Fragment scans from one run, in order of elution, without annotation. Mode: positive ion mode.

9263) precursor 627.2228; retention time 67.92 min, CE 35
strong (>30%): 443.2728 444.3388 461.4613 462.1632 479.3572 489.0702 489.7953 497.2069 498.2579 551.4876 593.1907 594.3311 610.1804
medium (5-30%): 316.1791 452.3703 457.2682 480.4840 488.3238 535.2602 536.2792 552.3450 600.3188

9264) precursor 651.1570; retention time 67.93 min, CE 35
strong (>30%): 271.1407 519.2331
medium (5-30%): 403.1879 565.2906
weak (<5%): 433.2073 521.2338 632.4390 633.4495

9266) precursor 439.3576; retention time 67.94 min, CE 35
strong (>30%): 191.1871 203.1280 421.3737
medium (5-30%): 201.1151 205.1342 217.1446 249.1222 261.1983 393.3808 403.2489
weak (<5%): 144.9498 231.2559 235.1558 275.2363 287.2648 337.2610 355.3162 373.9055 374.6997 395.1644 401.7924 407.3684

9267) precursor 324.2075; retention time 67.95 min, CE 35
strong (>30%): 268.1544
weak (<5%): 212.1263

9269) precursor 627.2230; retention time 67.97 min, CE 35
strong (>30%): 443.2921 444.2775 461.2082 462.2380 488.5275 497.2817 609.5412
medium (5-30%): 349.3784 451.3684 477.2513 479.8865 498.4308 507.0464 537.1078 551.3713 582.6060 590.9814 594.4089 596.4283 598.3333 610.2945 619.2681

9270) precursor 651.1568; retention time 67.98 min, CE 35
strong (>30%): 271.0632 519.1999
medium (5-30%): 433.1645
weak (<5%): 403.1856 475.2055 530.2628 565.1566 633.2244

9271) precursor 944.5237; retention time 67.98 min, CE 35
strong (>30%): 535.5428 781.8883 792.9641 901.3809 911.7287 912.9885 926.5756

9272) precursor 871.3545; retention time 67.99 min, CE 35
strong (>30%): 741.3044
medium (5-30%): 561.4557 740.5078 853.4786
weak (<5%): 435.2381 647.3583 665.4351 722.3586 723.4604 742.2405 795.1801

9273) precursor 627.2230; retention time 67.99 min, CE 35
strong (>30%): 445.3076 565.2539 583.3640 595.3300 611.1980
medium (5-30%): 291.1516 423.2827 444.3413 461.2696 462.4038 463.2037 489.8734 498.1222 499.3937 537.4050 547.5806 569.5071 594.2062
weak (<5%): 443.2936 589.0847 593.4299 601.4918

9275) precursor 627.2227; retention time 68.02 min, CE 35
strong (>30%): 443.4164 444.2723 461.1446 462.1328 488.7307 497.2817 609.6855
medium (5-30%): 439.3700 479.3558 489.7462 498.4130 525.6609 543.4440 551.1759 552.3063 566.2911 569.7999 591.0644 598.1122 605.1910 610.3704 618.6373

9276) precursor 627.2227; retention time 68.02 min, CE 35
strong (>30%): 444.3205 445.3267 462.0214 537.3799 565.2007 583.3652 595.3224 611.2216
medium (5-30%): 366.4102 443.2833 463.2026 481.4150 489.2367 490.0264 490.7645 499.5723 552.8444 569.4899 576.3947 587.3580 590.3137 590.9601

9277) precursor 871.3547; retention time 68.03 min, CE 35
strong (>30%): 741.3793
medium (5-30%): 561.4183 740.4416 853.2696
weak (<5%): 289.1454 311.1351 435.2863 647.2914 665.3637 723.1659 795.3919

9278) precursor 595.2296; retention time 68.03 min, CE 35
strong (>30%): 447.2340 559.3383 577.3330
medium (5-30%): 301.0452 407.2127 417.2226 425.3543 429.1606 449.2424 465.2280 467.2457 483.3926 493.4110 497.3625 513.1627 531.3512 533.1439 541.2990 549.4428 551.3992 563.3945 567.2719

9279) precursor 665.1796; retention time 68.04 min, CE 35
strong (>30%): 492.7962 600.3773 634.7785 646.6157 647.2272
medium (5-30%): 254.9272 371.2047 405.1857 501.2839 515.2475 519.3788 527.7547 529.1338 544.9495 552.5947 563.5521 575.5578 590.3723 591.3884 611.0661 649.1545 655.9023

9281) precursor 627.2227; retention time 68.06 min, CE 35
strong (>30%): 444.3693 445.2679 463.1270 490.0293 490.8535 565.4040 583.3690 595.3625 611.3874
medium (5-30%): 349.0329 425.0983 443.4416 447.2628 462.1575 498.3392 499.2923 501.4975 567.5040 574.8691 585.4844 597.3677 619.8256

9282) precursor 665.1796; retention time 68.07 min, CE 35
strong (>30%): 534.4521 589.0482 599.9033 646.5146 647.3537 650.9914
medium (5-30%): 258.3235 393.4187 479.4700 485.4086 516.4526 517.4714 535.1839 536.0895 544.0551 560.3688 584.8362 590.2761 594.7415 601.9531 626.4415 639.7899

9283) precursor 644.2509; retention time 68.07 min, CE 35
strong (>30%): 482.1235 495.4036 496.3868 513.2798 514.3132 625.2359 626.2975
medium (5-30%): 355.1470 359.2606 362.3616 405.1328 453.1857 461.2533 472.3528 477.0123 481.2976 497.2048 543.3858 567.3900 571.5731 578.1486 617.1744

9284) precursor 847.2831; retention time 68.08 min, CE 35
strong (>30%): 444.9186 519.6149 617.3666 661.5809 665.3838 679.5840 698.0321 756.5142 802.3478 828.4031 829.6790 837.3549
medium (5-30%): 351.2062 516.4734 649.1154 663.6874 708.7498 716.1807 789.2285 818.4891 822.4786 825.2732

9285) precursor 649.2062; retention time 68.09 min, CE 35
strong (>30%): 529.2369
medium (5-30%): 271.0998 391.2086 605.3994 630.5013 631.3871 640.3983
weak (<5%): 365.0510 409.1791 470.5336 495.4941 501.2991 533.4969 555.5071 599.5595 603.2632 642.2250

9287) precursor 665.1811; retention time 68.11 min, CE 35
strong (>30%): 501.3322 533.0866 535.4630 552.9277 565.5599 591.9980 646.5668 647.4266
medium (5-30%): 271.0090 387.2618 447.3886 513.3126 527.2497 544.2195 544.8426 547.3787 550.5158 631.5450 633.3222 637.3032 648.3582 655.8855

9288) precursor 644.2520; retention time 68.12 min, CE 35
strong (>30%): 445.4598 495.4595 513.4088 625.1535 635.4236
medium (5-30%): 307.1415 311.3752 313.2994 335.2192 356.9745 361.7682 400.2652 438.0554 463.1863 505.7259 506.3973 514.1325 561.4481 567.3716 570.0918 599.5723 601.4234

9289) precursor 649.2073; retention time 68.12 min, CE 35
strong (>30%): 529.2454
medium (5-30%): 271.1875 391.1234 530.2353 630.3849 631.3157
weak (<5%): 485.4925 487.2608 519.3628 551.6168 568.0070 575.1894 597.4332 598.9411 601.3658 605.5396 613.1163 622.2780

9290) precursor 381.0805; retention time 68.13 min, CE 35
strong (>30%): 362.3307 363.3271
medium (5-30%): 192.9864
weak (<5%): 201.0901 211.0082 219.1010 247.1251 261.1469 295.0493 309.1117 322.8475 335.3217 337.2773 340.1801 345.3735 348.1538 350.7768 360.7448 371.0840 372.2353

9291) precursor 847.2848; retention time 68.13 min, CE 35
strong (>30%): 275.3246 309.3727 388.8504 573.1689 611.1128 699.3879 707.2377 715.7831 716.9262 766.2397 788.2564 815.4422
medium (5-30%): 474.2101 580.0986 583.4572 635.5532 661.6689 671.4813 693.4244 784.8256

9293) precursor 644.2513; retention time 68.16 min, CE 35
strong (>30%): 422.8281 495.1901 496.6559 513.3126 514.3727 535.0036 612.5466 626.0866
medium (5-30%): 300.8594 351.4239 477.1464 479.3271 495.9228 549.7465 562.3026 563.7843 567.3723 570.5037 578.9888 579.9335 606.6696 626.7472

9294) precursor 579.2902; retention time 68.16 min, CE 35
strong (>30%): 359.2112 449.3633 561.3934
medium (5-30%): 169.0369 209.0987 219.0403 221.0754 251.2305 257.0848 297.2142 303.1335 360.2353 381.2232 403.1223 413.2520 431.2650 448.6697 515.0873 523.1607 543.3315 560.6431 569.3814

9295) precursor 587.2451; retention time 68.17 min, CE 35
strong (>30%): 299.1529
medium (5-30%): 271.1984 298.0773 301.1447 568.4587 569.3010
weak (<5%): 211.1161 239.1390 253.2258 300.2288 439.3806 513.2208 514.4929 527.1087 542.3866 543.3935

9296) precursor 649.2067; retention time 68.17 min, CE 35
strong (>30%): 529.2473
medium (5-30%): 271.1558 391.2207 530.3252 603.2267 631.0038
weak (<5%): 475.1726 494.7507 511.3196 518.3517 575.3535

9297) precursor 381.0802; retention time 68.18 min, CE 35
strong (>30%): 362.3380 363.3502
medium (5-30%): 201.0202 335.0422
weak (<5%): 173.0681 199.1177 209.1765 219.0822 223.1644 279.3066 295.0988 303.3196 310.0703 320.1904 327.2822 335.7685 357.2123

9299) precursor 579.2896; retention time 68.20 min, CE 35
strong (>30%): 359.1953 449.1904 561.3735
medium (5-30%): 177.0796 207.0195 209.0571 219.0237 223.0247 234.9882 251.0981 257.0281 263.2287 297.1708 311.1500 327.2920 361.3025 431.2938 533.1772 560.5868 569.4743
weak (<5%): 413.3595 543.3423

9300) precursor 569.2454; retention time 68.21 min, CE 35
strong (>30%): 327.0992 550.4301 551.2910 560.2027
medium (5-30%): 178.9230 181.0244 309.1768 329.1855 360.3377 389.3425 403.1625 405.1550 420.2968 421.3416 439.4848 475.3719 493.3472 494.4803 503.3704 504.4911 522.2083 533.2813

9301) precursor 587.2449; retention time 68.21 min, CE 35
strong (>30%): 299.2955 569.3359
medium (5-30%): 271.2093 298.6896 300.2126 301.1609 543.4503 568.3695
weak (<5%): 239.0419 255.2400 281.2835 511.3201 514.4310 527.3862 528.4162 542.3674 551.3293

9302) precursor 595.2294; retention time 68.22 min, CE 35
strong (>30%): 447.1637 559.3065 563.4832 576.8657 577.4670
medium (5-30%): 271.0265 295.1768 301.2457 347.2194 379.3021 407.2867 425.2594 429.2914 449.2167 467.3014 483.3314 513.1163 531.2798 533.4246 541.2606 549.3784 567.3546

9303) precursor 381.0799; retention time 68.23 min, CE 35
strong (>30%): 362.2823 363.2992
medium (5-30%): 219.0714 335.3208 345.2099 352.2475
weak (<5%): 183.1966 201.1769 210.0833 210.9053 223.0978 251.1005 259.2543 263.2572 307.0277 310.2961 311.3150 334.2055 352.9561 358.6960 371.8305 375.3669

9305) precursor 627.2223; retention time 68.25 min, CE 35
strong (>30%): 443.2416 461.0624 479.2096 488.8254
medium (5-30%): 460.2892 488.0475 497.2828 551.1550 609.3541
weak (<5%): 433.7134 496.1351 575.3220 593.1927 608.2949

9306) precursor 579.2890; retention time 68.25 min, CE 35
strong (>30%): 359.2129 449.3796
medium (5-30%): 177.1783 207.0904 209.0600 219.1748 221.0446 223.0637 251.0942 257.1403 263.1756 311.2200 325.2051 327.3982 381.1978 431.2974 448.7469 511.3199 543.3189 560.3566 561.3397 569.7265

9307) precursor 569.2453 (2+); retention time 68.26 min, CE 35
strong (>30%): 550.4549 551.3176
medium (5-30%): 275.2623 277.0187 309.1261 327.0665 389.2286 403.2715 405.2141 420.2291 421.2764 439.1107 475.3933 492.5078 493.3184 495.4355 523.3875 524.3069 536.3477 559.6891 560.4797
weak (<5%): 486.5192

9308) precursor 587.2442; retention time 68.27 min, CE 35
strong (>30%): 299.2664
medium (5-30%): 271.2432 301.2451 543.4857 568.4894 569.4208
weak (<5%): 211.1430 255.1972 300.2271 514.4554 522.2543 527.3746 542.3010

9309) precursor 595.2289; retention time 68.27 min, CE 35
strong (>30%): 559.3712 563.5217 577.2929
medium (5-30%): 295.0700 301.2112 313.2427 407.1918 425.2984 431.3932 447.1722 449.3608 465.3340 467.2922 483.3278 513.2933 531.2588 533.4145 541.3160 549.5295 562.8195 567.4547 576.6153

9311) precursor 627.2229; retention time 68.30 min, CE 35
strong (>30%): 443.2328 461.0272 479.2612 488.8510
medium (5-30%): 460.3922 488.0925 497.2848 551.3068 608.3423 609.4705
weak (<5%): 245.0553 253.1554 368.4138 477.9178 485.2205 507.0374 561.3838 573.0862 581.3386 593.3984 599.5696 618.1401

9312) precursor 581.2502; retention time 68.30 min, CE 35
strong (>30%): 433.3976 563.1476
medium (5-30%): 219.1650 301.1708 359.1738 360.2120 361.2519 367.2131 369.2103 387.2385 393.2098 395.1223 411.2593 413.2537 450.2509 451.2856 505.3465 521.2769 535.4739 545.4213
weak (<5%): 209.1426 405.3119

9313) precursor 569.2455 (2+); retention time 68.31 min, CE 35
strong (>30%): 550.3670 551.3826 560.3911
medium (5-30%): 179.0221 293.2019 309.1527 327.1362 389.2506 403.3281 405.3426 420.3411 421.2606 475.3717 492.3234 493.3378 495.2966 504.3140 522.1287 524.3223 525.1666 559.7501 827.5552

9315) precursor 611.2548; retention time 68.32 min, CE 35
strong (>30%): 535.2004
medium (5-30%): 463.4527 565.3208 593.2352
weak (<5%): 507.2767 517.3975 539.2498 575.2648

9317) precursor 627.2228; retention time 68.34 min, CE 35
strong (>30%): 443.3124 461.1353 479.3720 488.6605 497.2858
medium (5-30%): 460.4523 478.2599 487.5684 593.1252 609.2321
weak (<5%): 244.9654 253.0729 323.1935 367.3048 506.1057 551.4506 563.3232 564.3416 585.0192 589.2187 591.4261 599.5667

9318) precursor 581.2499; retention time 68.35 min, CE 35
strong (>30%): 433.2783 563.3821
medium (5-30%): 281.1736 301.0802 359.3983 360.3607 365.2004 367.2883 369.2546 387.1413 393.0878 411.2632 413.1801 429.3857 449.3323 450.2392 451.3937 517.1187 521.3325 535.2962 545.3284 562.5904

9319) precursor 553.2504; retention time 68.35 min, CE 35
strong (>30%): 277.1716 405.2606
medium (5-30%): 423.1691 477.2955 535.3958
weak (<5%): 201.1519 276.1383 311.2581 319.2202 373.3929 534.3288 543.6880

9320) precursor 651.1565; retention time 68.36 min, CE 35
strong (>30%): 271.0839 519.2419
medium (5-30%): 433.1520 565.1734
weak (<5%): 475.2335 529.6749 530.3215 632.5488

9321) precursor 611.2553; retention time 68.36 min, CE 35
strong (>30%): 535.2081
medium (5-30%): 463.3878 565.4185 593.2794
weak (<5%): 507.3117 517.1826 539.3846

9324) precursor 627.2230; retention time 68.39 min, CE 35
strong (>30%): 444.2958 462.1158 479.3533 480.3806 497.2390
medium (5-30%): 253.0843 443.1976 461.1479 478.7294 488.2985 489.4016 551.4830 552.3605 554.2550 557.0495 584.3885 589.4948 591.4337 598.7670 609.2878 610.0921 612.3581

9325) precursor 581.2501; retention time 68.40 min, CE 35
strong (>30%): 433.3134 563.1718
medium (5-30%): 281.1058 301.1528 359.2783 360.3146 365.2208 367.1938 369.2228 387.2271 395.2155 405.3301 406.4193 411.3594 413.2733 429.2842 450.3057 451.3610 521.3187 535.4596 545.3986
weak (<5%): 393.1221

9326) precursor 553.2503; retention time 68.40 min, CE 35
strong (>30%): 277.1333 405.2548
medium (5-30%): 278.1282 406.3553 423.0393 477.2616 535.3047
weak (<5%): 201.0581 243.2933 311.0779

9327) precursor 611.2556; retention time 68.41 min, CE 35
strong (>30%): 535.2177
medium (5-30%): 463.3466 507.2726 565.3345 593.4040
weak (<5%): 539.4319 592.7729

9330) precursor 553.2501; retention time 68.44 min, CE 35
strong (>30%): 277.1703 405.2600
medium (5-30%): 423.0443 477.3565
weak (<5%): 201.0380 243.2347 278.2480 311.1717 535.3284

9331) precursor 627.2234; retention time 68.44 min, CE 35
strong (>30%): 444.2767 479.3650 497.2379
medium (5-30%): 253.1944 293.2831 400.2253 451.0664 460.4302 461.2766 462.2079 480.3312 489.5979 498.5294 537.7018 538.8206 551.4968 569.3556 589.9781 595.5518 609.4101 610.3936 619.4730

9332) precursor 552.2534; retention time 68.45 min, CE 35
strong (>30%): 276.0845 277.2338 404.3083
medium (5-30%): 405.2289 422.2515 423.3171 476.4611 533.9002 534.5852
weak (<5%): 200.0940 201.1459 275.0901 310.1735 318.1642 319.2989 403.3948 477.2177 506.4959

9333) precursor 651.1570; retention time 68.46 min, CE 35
strong (>30%): 271.0725 519.2222
medium (5-30%): 565.3023
weak (<5%): 403.2026 433.0374 475.3434 501.1887 530.1915 632.6541 633.4427

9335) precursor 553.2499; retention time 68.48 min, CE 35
strong (>30%): 277.1369 405.2688
medium (5-30%): 423.0662 477.2762
weak (<5%): 201.0563 311.1071 535.3096

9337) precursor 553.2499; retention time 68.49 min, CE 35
strong (>30%): 277.0952 278.1828 279.2458 406.2797 407.3710
medium (5-30%): 201.0265 405.3014 423.1371 424.1218 425.1548 478.3415 479.3900 536.2604 537.3421
weak (<5%): 171.0553 183.1198 280.3306 311.2037 312.0893 313.1392

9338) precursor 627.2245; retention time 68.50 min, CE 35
strong (>30%): 444.2723 479.4412 497.3781 609.2991 610.2109
medium (5-30%): 269.2041 383.4432 460.1273 461.8633 475.5625 480.4271 488.7110 490.0933 505.6085 551.6271 553.9691 568.5324 583.4075 587.0991 591.0473 605.2443 612.5337

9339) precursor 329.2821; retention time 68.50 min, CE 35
strong (>30%): 311.3450
medium (5-30%): 252.9787 310.2770
weak (<5%): 293.2937 297.1904

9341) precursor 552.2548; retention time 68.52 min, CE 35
strong (>30%): 276.1893 277.2472 404.3531
medium (5-30%): 310.1257 405.3525 421.9795 423.0728 476.2677 533.2715 534.3245
weak (<5%): 201.0822 225.1136 275.1832 318.1616 373.3219 477.5212

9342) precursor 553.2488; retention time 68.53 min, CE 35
strong (>30%): 277.1163 278.1600 279.1594 407.2748
medium (5-30%): 201.0295 313.1954 405.3455 406.3956 424.4037 425.2460 478.6732 479.3819 537.2785
weak (<5%): 183.0108 202.2132 243.2271 259.2060 261.1958 312.1127 422.9323 509.2932 536.5591

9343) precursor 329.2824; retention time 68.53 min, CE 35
strong (>30%): 311.3158
medium (5-30%): 310.2592
weak (<5%): 293.3399

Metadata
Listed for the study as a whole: Petroselinum crispum, blank sample
Acquired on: LTQ-FT (Thermo Fisher Scientific)
This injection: treatment: cultivation shelf grown, 15N labeled; tissue: root; cultivar: Paramount; organism: Petroselinum crispum
Study: LC-MS analysis of parsley
